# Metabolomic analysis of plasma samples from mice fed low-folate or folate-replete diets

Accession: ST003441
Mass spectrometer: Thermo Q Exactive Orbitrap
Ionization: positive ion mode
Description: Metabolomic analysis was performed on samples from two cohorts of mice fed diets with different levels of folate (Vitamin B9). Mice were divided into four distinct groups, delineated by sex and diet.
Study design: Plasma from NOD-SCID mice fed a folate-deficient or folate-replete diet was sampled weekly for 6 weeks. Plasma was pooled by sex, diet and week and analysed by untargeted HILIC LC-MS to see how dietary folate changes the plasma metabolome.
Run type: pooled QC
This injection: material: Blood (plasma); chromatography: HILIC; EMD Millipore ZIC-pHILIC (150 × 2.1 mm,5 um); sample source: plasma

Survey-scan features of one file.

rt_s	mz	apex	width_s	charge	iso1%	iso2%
1079	870.701	3.6e5	15	-	-	-
1079	855.764	3.5e5	6	-	-	-
1079	853.792	3.2e5	17	-	-	-
1079	769.809	3.2e5	13	-	-	-
1079	404.886	2.8e5	16	-	-	-
1079	610.864	2.6e5	12	-	-	-
1079	234.823	2.5e5	18	-	-	-
1079	875.774	2.4e5	13	-	-	-
1079	292.921	2.4e5	16	-	-	-
1079	778.828	2.3e5	12	-	-	-
1079	897.755	2.2e5	14	-	-	-
1079	362.023	2.2e5	23	-	-	-
1079	317.997	1.8e5	23	-	-	-
1079	359.895	1.6e5	15	-	-	-
1079	689.773	1.6e5	9	-	-	-
1079	551.339	1.1e5	9	-	-	-
1080	128.961	6.9e5	12	-	-	-
1080	835.756	3.2e5	14	-	-	-
1080	84.963	3.0e5	7	-	-	-
1080	274.935	2.6e5	16	-	-	-
1080	822.741	2.1e5	15	-	-	-
1080	234.902	2.0e5	10	-	-	-
1081	296.051	4.7e5	30	-	-	-
1081	256.059	3.8e5	29	-	-	-
1081	180.964	2.4e5	31	-	-	-
1081	329.005	2.3e5	222	-	-	-
1081	275.033	1.5e5	14	-	-	-
1082	123.055	1.2e5	119	-	-	-
1083	292.908	1.2e5	13	-	-	-
1084	163.133	1.3e5	119	-	-	-
1086	194.115	4.2e5	36	-	-	-
1086	150.027	1.7e5	119	-	-	-
1086	253.059	1.6e5	16	-	-	-
1086	115.075	1.3e5	28	-	-	-
1086	203.223	1.1e5	80	-	-	-
1087	114.091	1.0e6	124	-	-	-
1087	131.107	3.0e5	381	-	-	-
1087	166.098	1.8e5	112	-	-	-
1087	137.106	1.3e5	120	-	-	-
1087	199.169	1.1e5	8	-	-	-
1089	189.149	1.1e5	32	-	-	-
1089	84.911	9.4e4	7	-	-	-
1089	126.055	9.3e4	115	-	-	-
1090	192.965	7.1e5	15	-	-	-
1090	140.972	2.1e5	37	-	-	-
1090	290.269	1.6e5	121	-	-	-
1090	219.174	1.2e5	116	-	-	-
1090	135.107	1.0e5	12	-	-	-
1090	125.107	9.6e4	111	-	-	-
1090	162.929	8.0e4	11	-	-	-
1091	536.837	3.1e5	13	-	-	-
1091	642.800	1.8e5	12	-	-	-
1091	576.829	1.6e5	13	-	-	-
1091	492.872	1.1e5	8	-	-	-
1091	236.954	8.5e4	8	-	-	-
1091	250.177	8.1e4	7	-	-	-
1093	364.900	7.3e5	14	-	-	-
1093	228.007	5.9e5	17	-	-	-
1093	430.872	5.7e5	14	-	-	-
1093	218.944	2.2e5	15	-	-	-
1093	408.890	1.5e5	15	-	-	-
1093	323.907	1.1e5	15	-	-	-
1093	386.908	8.5e4	6	-	-	-
1094	470.864	3.5e5	15	-	-	-
1094	182.949	1.6e5	20	-	-	-
1094	257.935	1.6e5	16	-	-	-
1094	133.086	1.0e5	37	-	-	-
1094	620.819	9.6e4	7	-	-	-
1095	152.972	4.0e5	15	-	-	-
1095	330.876	1.0e5	13	-	-	-
1095	454.891	9.3e4	9	-	-	-
1096	502.812	2.0e5	15	-	-	-
1096	334.873	1.8e5	12	-	-	-
1096	348.927	1.4e5	13	-	-	-
1096	440.838	1.1e5	12	-	-	-
1096	674.747	1.1e5	17	-	-	-
1096	414.898	1.1e5	14	-	-	-
1096	608.777	9.9e4	12	-	-	-
1096	172.153	8.7e4	112	-	-	-
1097	568.784	1.8e5	15	-	-	-
1097	308.934	1.8e5	8	-	-	-
1097	268.902	1.5e5	15	-	-	-
1097	252.890	1.4e5	13	-	-	-
1097	418.856	1.3e5	11	-	-	-
1099	184.920	8.4e5	14	-	-	-
1099	356.856	7.0e5	17	-	-	-
1099	242.963	2.5e5	13	-	-	-
1099	111.979	1.7e5	15	-	-	-
1099	138.919	1.5e5	26	-	-	-
1100	396.848	5.3e5	15	-	-	-
1100	462.820	3.0e5	18	-	-	-
1100	199.181	9.6e4	110	-	-	-
1100	690.721	8.5e4	14	-	-	-
1100	350.847	8.1e4	11	-	-	-
1101	224.912	2.3e5	23	-	-	-
1101	141.110	1.9e5	20	-	-	-
1101	584.758	1.3e5	29	-	-	-
1101	292.882	1.1e5	20	-	-	-
1101	97.006	1.1e5	16	-	-	-
1101	434.334	9.1e4	14	-	-	-
1102	266.865	8.8e5	14	-	-	-
1102	478.794	2.6e5	25	-	-	-
1102	80.954	1.4e5	17	-	-	-
1102	308.856	1.3e5	35	-	-	-
1102	97.040	9.5e4	106	-	-	-
1103	306.858	7.7e5	33	-	-	-
1103	372.829	4.0e5	37	-	-	-
1103	412.822	2.9e5	36	-	-	-
1103	173.057	2.2e5	20	-	-	-
1103	518.787	1.4e5	27	-	-	-
1103	268.864	1.4e5	13	-	-	-
1103	135.107	1.1e5	11	-	-	-
1104	200.894	4.1e5	14	-	-	-
1104	428.796	2.3e5	30	-	-	-
1104	229.120	2.0e5	22	-	-	-
1104	218.103	1.8e5	42	-	-	-
1104	127.953	9.9e4	13	-	-	-
1104	266.151	9.4e4	35	-	-	-
1106	282.839	5.0e5	29	-	-	-
1106	322.832	3.9e5	30	-	-	-
1106	388.803	2.7e5	33	-	-	-
1106	600.732	1.2e5	28	-	-	-
1106	90.063	1.1e5	123	-	-	-
1106	130.952	1.0e5	12	-	-	-
1107	212.084	1.4e5	19	-	-	-
1107	200.921	9.2e4	28	-	-	-
1108	178.873	4.9e5	17	-	-	-
1108	96.928	3.0e5	13	-	-	-
1108	404.777	1.5e5	24	-	-	-
1108	284.837	1.2e5	19	-	-	-
1108	232.040	1.1e5	33	-	-	-
1108	288.007	8.6e4	23	-	-	-
1109	252.049	8.2e5	57	1	9	-
1109	216.868	1.3e5	17	-	-	-
1110	198.923	5.0e5	28	-	-	-
1112	494.768	2.0e5	29	-	-	-
1112	534.761	1.0e5	30	-	-	-
1112	324.830	9.5e4	25	-	-	-
1112	135.106	9.4e4	40	-	-	-
1112	430.794	8.3e4	22	-	-	-
1113	298.813	1.9e5	22	-	-	-
1114	245.979	2.3e5	26	-	-	-
1114	338.806	1.8e5	24	-	-	-
1114	510.742	1.5e5	23	-	-	-
1114	444.770	1.4e5	25	-	-	-
1114	429.239	9.9e4	47	-	-	-
1115	160.967	1.1e5	48	-	-	-
1118	251.054	7.2e5	63	-	-	-
1119	210.089	1.3e5	34	-	-	-
1121	277.095	9.4e4	54	-	-	-
1123	213.094	1.4e5	31	-	-	-
1124	332.162	9.2e4	55	-	-	-
1129	421.173	3.4e5	54	1	23	-
1129	119.090	9.6e4	102	-	-	-
1132	135.107	1.2e5	35	-	-	-
1134	212.176	1.1e5	22	-	-	-
1136	95.060	8.5e5	231	1	7	-
1136	218.896	9.9e4	39	-	-	-
1137	111.055	1.4e5	115	-	-	-
1137	138.055	1.2e5	110	-	-	-
1137	284.867	8.6e4	34	-	-	-
1137	123.964	8.2e4	102	-	-	-
1141	158.154	1.9e5	294	-	-	-
1141	673.229	1.3e5	45	-	-	-
1142	234.918	3.0e5	70	-	-	-
1142	162.076	8.1e4	111	-	-	-
1143	365.207	1.8e5	90	-	-	-
1143	142.086	8.5e4	97	-	-	-
1144	121.966	1.5e5	118	-	-	-
1146	129.066	8.3e4	100	-	-	-
1148	149.060	1.0e5	110	-	-	-
1150	390.877	9.9e4	38	-	-	-
1152	172.133	7.6e5	105	-	-	-
1152	186.124	1.3e5	121	-	-	-
1152	313.176	1.3e5	82	-	-	-
1152	212.109	1.3e5	38	-	-	-
1152	107.070	1.2e5	51	-	-	-
1153	212.105	2.6e5	85	-	-	-
1153	249.185	8.3e4	104	-	-	-
1154	168.138	2.0e5	108	-	-	-
1154	209.069	1.3e5	81	-	-	-
1155	212.103	2.8e5	40	-	-	-
1155	228.196	2.5e5	94	-	-	-
1155	212.174	1.0e5	10	-	-	-
1157	213.094	2.0e5	10	-	-	-
1157	257.149	1.5e5	86	-	-	-
1157	235.913	1.0e5	88	-	-	-
1159	205.086	1.2e5	112	-	-	-
1161	135.096	1.3e5	104	-	-	-
1161	268.893	1.0e5	67	-	-	-
1161	163.075	8.1e4	98	-	-	-
1164	383.217	2.8e5	93	-	-	-
1165	154.044	1.1e5	112	-	-	-
1165	135.107	1.1e5	24	-	-	-
1165	212.127	9.1e4	35	-	-	-
1165	195.123	8.1e4	97	-	-	-
1166	193.134	1.3e5	88	-	-	-
1169	168.069	3.8e5	11	-	-	-
1169	86.060	1.5e5	126	-	-	-
1170	189.113	8.5e4	109	-	-	-
1171	233.915	1.1e5	90	-	-	-
1172	144.982	1.0e6	7	-	-	-
1174	212.084	3.2e5	81	-	-	-
1174	202.922	2.2e5	61	-	-	-
1175	74.060	1.2e5	116	-	-	-
1175	217.107	1.0e5	109	-	-	-
1175	199.169	8.9e4	106	-	-	-
1175	144.066	8.1e4	108	-	-	-
1176	118.086	1.2e6	92	-	-	-
1176	112.087	6.6e5	119	-	-	-
1176	104.071	3.9e5	80	-	-	-
1176	123.040	2.0e5	82	-	-	-
1176	212.109	1.6e5	39	-	-	-
1176	164.930	9.1e4	61	-	-	-
1176	378.874	8.9e4	65	-	-	-
1177	194.118	2.2e5	100	-	-	-
1177	212.127	8.7e4	24	-	-	-
1183	144.982	1.0e6	15	-	-	-
1183	218.949	8.5e4	64	-	-	-
1184	239.139	4.9e5	82	-	-	-
1184	276.196	3.3e5	104	-	-	-
1184	213.094	2.0e5	10	-	-	-
1184	212.081	1.4e5	47	-	-	-
1184	165.088	9.1e4	64	-	-	-
1186	95.060	9.7e5	39	-	-	-
1186	400.244	1.6e5	88	-	-	-
1186	274.932	1.1e5	44	-	-	-
1187	102.055	8.1e5	306	-	-	-
1187	422.866	8.9e4	56	-	-	-
1187	151.112	8.5e4	100	-	-	-
1188	174.001	9.5e4	30	-	-	-
1188	156.138	8.6e4	106	-	-	-
1189	374.903	3.5e5	51	-	-	-
1189	296.926	1.7e5	59	-	-	-
1189	378.900	1.3e5	18	-	-	-
1189	171.138	1.2e5	90	-	-	-
1190	155.107	2.8e5	119	-	-	-
1190	156.077	2.5e5	74	-	-	-
1190	157.084	2.5e5	17	-	-	-
1190	351.937	2.1e5	33	-	-	-
1190	241.155	1.5e5	84	-	-	-
1190	438.841	1.3e5	53	-	-	-
1190	212.011	1.1e5	31	-	-	-
1192	212.015	1.5e5	19	-	-	-
1192	139.050	1.2e5	90	-	-	-
1193	116.071	1.3e5	120	-	-	-
1193	375.937	1.2e5	40	-	-	-
1194	405.199	3.1e5	59	-	-	-
1195	114.091	9.2e5	17	-	-	-
1195	95.060	8.9e5	11	-	-	-
1195	194.085	4.1e5	81	-	-	-
1195	109.101	1.9e5	93	-	-	-
1195	198.001	1.9e5	59	-	-	-
1195	186.944	1.7e5	64	-	-	-
1195	97.991	1.6e5	71	-	-	-
1195	162.929	1.4e5	50	-	-	-
1195	135.107	1.3e5	38	-	-	-
1195	120.024	1.3e5	71	-	-	-
1195	166.975	9.9e4	63	-	-	-
1197	144.982	1.0e6	7	-	-	-
1197	88.076	7.4e5	120	-	-	-
1197	214.099	3.5e5	81	-	-	-
1197	143.040	3.1e5	82	-	-	-
1197	152.047	3.1e5	110	-	-	-
1197	261.121	1.1e5	58	-	-	-
1197	119.040	1.1e5	70	-	-	-
1197	273.960	8.6e4	46	-	-	-
1197	257.968	8.5e4	50	-	-	-
1197	226.180	8.1e4	79	-	-	-
1198	445.164	3.9e5	45	1	18	-
1198	128.071	9.8e4	94	-	-	-
1198	384.221	8.2e4	79	-	-	-
1199	193.095	2.7e5	44	-	-	-
1199	297.960	1.2e5	53	-	-	-
1199	173.137	1.0e5	88	-	-	-
1619	1083.720	8.2e4	2	-	-	-
1633	1089.659	9.1e4	2	-	-	-
1633	1091.658	8.4e4	1	-	-	-
1638	1096.997	8.4e4	2	-	-	-
1642	1052.606	8.8e4	2	-	-	-
1645	1092.530	8.8e4	2	2	78	-
1645	1076.529	9.4e4	2	-	-	-
1646	1045.716	8.6e4	2	-	-	-
1646	1081.048	9.3e4	2	-	-	-
1647	1091.157	1.3e5	3	2	131	-
1647	1015.653	8.7e4	3	-	-	-
1647	1089.658	1.8e5	5	-	-	-
1647	1095.151	8.3e4	3	-	-	-
1647	1041.395	9.1e4	2	-	-	-
1648	1097.512	1.1e5	2	-	-	-
1648	1086.512	9.0e4	3	-	-	-
1648	1084.962	8.5e4	1	-	-	-
1649	1091.282	1.5e5	2	-	-	-
1649	1092.158	1.2e5	2	-	-	-
1649	1089.037	1.1e5	6	-	-	-
1649	1035.751	9.8e4	2	-	-	-
1649	1095.810	9.1e4	3	-	-	-
1650	1083.659	1.3e5	2	-	-	-
1650	1074.072	9.3e4	2	-	-	-
1650	1075.287	8.5e4	3	-	-	-
1650	1068.406	8.2e4	2	-	-	-
1651	1089.782	1.7e5	3	-	-	-
1651	1097.420	9.0e4	2	-	-	-
1651	1038.924	8.9e4	2	-	-	-
1651	1043.020	1.1e5	3	-	-	-
1651	1062.061	8.2e4	2	-	-	-
1651	1048.665	8.3e4	3	-	-	-
1652	1076.341	8.2e4	3	-	-	-
1652	1095.853	9.2e4	3	-	-	-
1652	1089.900	2.7e5	1	-	-	-
1653	1089.278	1.8e5	3	-	-	-
1653	1053.462	9.8e4	2	-	-	-
1653	1036.536	9.8e4	2	-	-	-
1653	1064.899	9.5e4	2	-	-	-
1653	1081.568	9.5e4	1	-	-	-
1653	1061.145	9.2e4	2	-	-	-
1653	1012.393	1.2e5	2	-	-	-
1653	1055.632	1.4e5	2	-	-	-
1653	1086.328	8.6e4	1	-	-	-
1654	1093.202	9.2e4	1	-	-	-
1654	1049.955	8.4e4	2	-	-	-
1654	1071.543	8.3e4	2	-	-	-
1655	1041.950	8.6e4	5	-	-	-
1655	1089.531	2.3e5	3	1	24	-
1655	1084.178	1.3e5	1	-	-	-
1655	1089.031	9.1e4	5	-	-	-
1655	1080.694	8.3e4	3	-	-	-
1655	1044.059	1.4e5	1	-	-	-
1655	1094.529	1.1e5	3	-	-	-
1655	1027.407	1.1e5	2	-	-	-
1655	1069.554	1.1e5	2	-	-	-
1655	1068.123	9.2e4	3	-	-	-
1655	1078.377	8.6e4	2	-	-	-
1655	1056.204	8.6e4	2	-	-	-
1655	1089.151	1.4e5	5	-	-	-
1655	1050.457	8.6e4	3	-	-	-
1655	1064.707	8.2e4	2	-	-	-
1656	1067.777	1.1e5	2	-	-	-
1656	1047.958	1.0e5	2	-	-	-
1656	1042.081	8.8e4	5	-	-	-
1656	1089.407	1.9e5	6	-	-	-
1656	1069.819	1.1e5	2	-	-	-
1656	1094.903	9.0e4	2	-	-	-
1656	1027.216	8.9e4	2	-	-	-
1656	1049.552	8.6e4	2	-	-	-
1656	1091.049	8.4e4	2	-	-	-
1656	1079.914	8.2e4	2	-	-	-
1657	1092.034	2.1e5	5	-	-	-
1657	1091.911	1.6e5	4	-	-	-
1657	1042.010	1.2e5	3	-	-	-
1657	1036.357	8.5e4	1	-	-	-
1657	1032.874	8.0e4	3	-	-	-
1657	1084.821	8.6e4	3	-	-	-
1657	1090.033	1.1e5	5	-	-	-
1657	1097.764	8.5e4	2	-	-	-
1657	1076.672	9.6e4	2	-	-	-
1658	1089.657	2.0e5	6	-	-	-
1658	1045.140	1.4e5	2	-	-	-
1658	1083.641	1.1e5	4	-	-	-
1658	1090.883	1.0e5	3	-	-	-
1658	1042.286	9.9e4	4	-	-	-
1658	1072.845	8.8e4	2	-	-	-
1658	1090.751	8.6e4	2	-	-	-
1658	1024.707	8.2e4	4	-	-	-
1658	1061.980	1.2e5	3	-	-	-
1658	1073.705	1.1e5	2	-	-	-
1658	1090.157	8.7e4	3	-	-	-
1658	1091.409	1.7e5	2	1	81	-
1658	1066.158	1.2e5	1	-	-	-
1658	1074.868	9.1e4	2	-	-	-
1658	1044.073	8.6e4	2	-	-	-
1659	1091.538	2.1e5	6	1	59	-
1659	1089.782	2.0e5	5	-	-	-
1659	1074.158	1.6e5	2	-	-	-
1659	1091.126	9.2e4	2	-	-	-
1659	1091.783	1.7e5	4	-	-	-
1660	1043.480	9.3e4	3	-	-	-
1661	1077.755	8.2e4	2	-	-	-
1661	1078.546	9.8e4	3	-	-	-
1661	1091.284	8.1e4	2	-	-	-
1665	1089.282	1.1e5	2	-	-	-
